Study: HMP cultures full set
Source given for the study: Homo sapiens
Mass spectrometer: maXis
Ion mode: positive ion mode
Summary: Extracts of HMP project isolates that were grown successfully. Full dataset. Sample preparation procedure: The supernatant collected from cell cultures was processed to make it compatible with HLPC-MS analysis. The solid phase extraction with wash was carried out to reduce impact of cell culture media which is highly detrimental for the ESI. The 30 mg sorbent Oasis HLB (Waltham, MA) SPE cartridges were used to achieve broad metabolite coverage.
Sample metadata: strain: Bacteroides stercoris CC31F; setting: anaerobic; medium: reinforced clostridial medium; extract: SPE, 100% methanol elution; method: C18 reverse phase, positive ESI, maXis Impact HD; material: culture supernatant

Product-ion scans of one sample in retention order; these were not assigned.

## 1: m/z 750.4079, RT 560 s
147.1145[2]
173.1336[2]
175.1106[3]
191.1430[2]
219.0930[6]
271.0733[2]
319.0364[2]
331.1449[3]
333.0703[3]
335.0653[2]
471.1493[4]
489.1716[2]
653.3149[3]
693.3479[9]
694.3581[3]
695.3485[3]
709.3809[100]
710.3828[43]
711.3803[42]
712.3801[18]
713.3927[3]
750.3998[3]

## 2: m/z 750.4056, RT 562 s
147.1163[2]
175.1103[2]
191.1416[3]
219.0916[7]
255.0437[2]
271.0775[2]
299.0275[2]
331.1443[4]
333.0665[2]
471.1492[3]
487.1849[2]
631.4258[2]
653.3164[3]
693.3493[11]
694.3509[5]
695.3456[6]
696.3437[2]
709.3801[100]
710.3826[45]
711.3777[50]
712.3783[14]
713.3742[3]

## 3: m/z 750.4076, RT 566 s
127.0152[4]
131.0840[4]
219.0919[5]
255.0413[3]
304.9883[4]
313.0504[4]
319.0396[5]
331.1393[14]
333.0647[5]
447.1418[4]
463.2635[4]
653.3236[7]
693.3440[23]
694.3513[7]
695.3615[8]
695.4459[4]
696.5658[4]
709.3788[100]
710.3856[38]
711.3826[47]
711.4377[5]
712.3777[23]

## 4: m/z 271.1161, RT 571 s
90.9800[8]
126.0897[13]
158.1206[12]
172.0906[7]
174.1153[13]
187.9788[5]
213.0964[7]
214.1802[8]
230.2642[13]
237.1461[7]
271.1129[100]

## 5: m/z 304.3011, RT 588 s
80.9482[5]
91.0515[8]
138.0735[9]
144.1372[6]
212.2364[9]
238.0422[12]
279.9124[10]
300.6697[4]
302.3089[22]
304.3024[100]

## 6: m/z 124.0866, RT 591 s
83.0612[3]
124.0863[100]

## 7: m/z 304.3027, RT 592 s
91.0537[16]
159.0838[6]
212.2349[11]
216.0826[7]
260.2122[10]
261.8542[7]
302.3001[17]
304.2999[100]

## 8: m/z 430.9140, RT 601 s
90.9727[12]
93.0152[3]
97.0999[7]
119.0619[5]
158.9650[30]
168.0842[4]
171.8839[3]
212.8699[3]
226.9503[100]
229.8560[2]
231.0110[4]
249.0608[6]
293.0500[6]
330.1371[4]
391.1369[4]
428.3282[5]
428.4355[4]
429.3264[5]

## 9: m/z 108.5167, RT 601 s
87.0031[30]
88.0033[11]
96.0085[64]
97.0085[100]
97.1168[10]
98.0138[10]
103.9508[5]
106.0138[66]
107.0119[10]

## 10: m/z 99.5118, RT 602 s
74.9358[1]
78.9978[7]
87.0060[11]
88.0034[31]
89.0015[10]
92.9466[2]
96.0112[4]
97.0089[100]
98.0080[23]

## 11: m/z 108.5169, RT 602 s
77.9961[5]
82.0139[2]
82.9902[2]
86.0068[15]
86.0260[3]
87.0029[98]
88.0011[7]
88.0252[3]
93.9541[7]
94.0124[4]
95.0113[4]
95.0289[3]
96.0080[100]
97.0091[44]
98.0041[8]
99.0143[3]
100.0120[5]
105.0145[10]
106.0162[27]
107.0134[5]

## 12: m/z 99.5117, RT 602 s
74.9368[3]
78.9984[4]
87.0044[22]
88.0036[29]
89.0011[6]
90.9482[4]
96.0074[9]
97.0090[100]
97.9823[1]
98.0081[17]

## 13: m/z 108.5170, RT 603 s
77.9969[5]
86.0055[4]
86.9079[1]
87.0033[100]
88.0049[5]
90.9481[4]
95.0102[8]
96.0086[88]
96.1005[1]
97.0103[5]
97.0284[1]
98.0121[8]
99.9470[1]
105.0136[10]
106.0132[7]

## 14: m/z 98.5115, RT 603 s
74.9364[3]
77.9980[4]
78.9994[4]
86.0083[6]
87.0023[65]
88.0075[8]
89.0066[3]
89.9686[3]
90.9469[10]
90.9682[2]
91.0255[3]
96.0082[100]
97.0099[27]

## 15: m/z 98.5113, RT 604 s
78.0002[3]
78.9998[1]
79.0187[1]
86.0048[6]
87.0030[95]
87.0850[1]
88.0026[6]
88.0207[4]
88.1107[1]
90.9443[1]
95.0091[4]
96.0089[100]
96.0982[1]
97.0091[13]

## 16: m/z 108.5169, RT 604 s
77.0033[1]
77.9980[6]
82.9976[1]
86.0057[7]
87.0034[100]
87.1071[3]
88.1129[1]
89.9312[2]
90.9304[1]
95.0111[7]
96.0088[97]
96.0679[1]
96.1093[1]
99.0113[3]
104.0132[2]
105.0139[13]

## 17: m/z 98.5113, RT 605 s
77.9966[5]
86.0046[5]
87.0033[100]
87.0718[1]
88.0042[3]
90.9462[5]
95.0114[7]
96.0088[100]
96.0612[1]
97.0088[6]

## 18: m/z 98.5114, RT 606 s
77.9971[8]
82.9958[1]
86.0045[5]
86.9630[1]
86.9808[1]
87.0034[99]
88.0048[3]
90.9456[3]
95.0099[7]
96.0087[100]
97.0101[4]

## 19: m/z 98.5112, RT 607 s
77.9986[5]
82.9954[1]
86.0059[5]
87.0033[82]
87.1040[1]
88.0036[2]
90.9448[3]
95.0118[9]
96.0085[100]
97.0103[2]

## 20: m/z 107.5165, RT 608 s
77.0011[16]
86.0045[13]
86.9643[11]
87.0045[100]
88.9223[7]
88.9793[6]
89.9386[8]
93.0214[14]
95.0103[67]
96.0063[38]
96.0527[5]
98.0173[17]
99.0038[9]
100.0256[13]

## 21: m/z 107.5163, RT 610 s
76.9979[7]
86.0080[33]
87.0037[44]
88.9530[9]
93.0179[9]
95.0105[100]
96.0089[45]
105.0118[10]

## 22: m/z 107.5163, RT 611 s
78.0501[10]
84.0112[9]
86.0057[100]
87.0026[22]
93.0198[28]
95.0111[35]
96.0107[24]

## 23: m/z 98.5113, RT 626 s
77.9978[11]
79.9823[10]
87.0029[67]
88.0032[31]
89.9631[10]
95.0104[19]
96.0088[100]
96.0378[13]
97.0035[14]

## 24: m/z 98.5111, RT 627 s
77.9970[9]
87.0018[59]
90.9463[9]
96.0085[100]

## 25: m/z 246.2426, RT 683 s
88.0740[14]
102.0905[7]
106.0876[6]
107.0668[6]
120.0804[22]
137.0704[4]
143.9901[6]
154.0754[10]
167.0333[3]
217.1347[4]
221.0686[4]
228.2292[10]
246.2445[100]

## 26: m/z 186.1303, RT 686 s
75.0228[32]
81.0721[23]
95.0201[26]
112.1115[88]
113.9616[24]
117.9823[32]
127.0965[30]
133.9705[45]
145.1032[100]
152.0644[43]
153.1081[28]
154.9389[30]
159.0170[29]
159.9112[22]
162.8827[33]
163.1111[65]
163.9402[23]
163.9626[30]
167.1178[24]
176.0557[23]
181.1251[70]
184.0845[43]

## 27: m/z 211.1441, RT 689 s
86.0636[4]
86.0948[16]
91.0525[3]
98.0546[2]
99.0994[4]
114.0938[2]
152.0648[3]
153.0693[8]
153.1074[2]
154.0710[10]
168.1530[3]
183.1484[2]
188.0700[3]
211.1412[100]

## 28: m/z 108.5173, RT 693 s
86.0078[53]
87.0045[100]
88.0069[16]
96.0072[41]
96.0252[18]
104.0134[15]
105.0126[23]

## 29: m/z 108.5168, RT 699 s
87.0032[75]
94.0061[14]
96.0076[100]
100.1085[10]

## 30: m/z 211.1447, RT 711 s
86.0971[16]
98.0434[8]
98.0625[16]
100.0695[6]
135.0717[6]
139.1259[7]
154.0766[15]
166.0756[8]
183.1543[9]
193.1180[7]
211.1465[100]

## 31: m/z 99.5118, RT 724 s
79.4949[10]
88.0038[18]
97.0097[100]

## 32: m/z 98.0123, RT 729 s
82.9942[90]
86.9948[96]
88.0205[90]
98.0110[100]

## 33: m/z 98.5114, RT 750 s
87.0020[46]
88.0035[35]
96.0090[100]

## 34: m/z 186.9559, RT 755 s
84.9595[33]
88.9319[19]
105.9352[38]
106.9409[20]
110.0346[32]
116.9937[23]
122.9869[15]
128.9533[15]
132.9599[18]
136.9521[23]
139.9523[20]
146.9632[26]
159.9734[18]
161.0724[19]
163.9401[100]
164.9787[27]
165.1383[23]
170.0685[48]
172.9944[23]
173.0799[21]
180.9791[21]
182.0118[21]
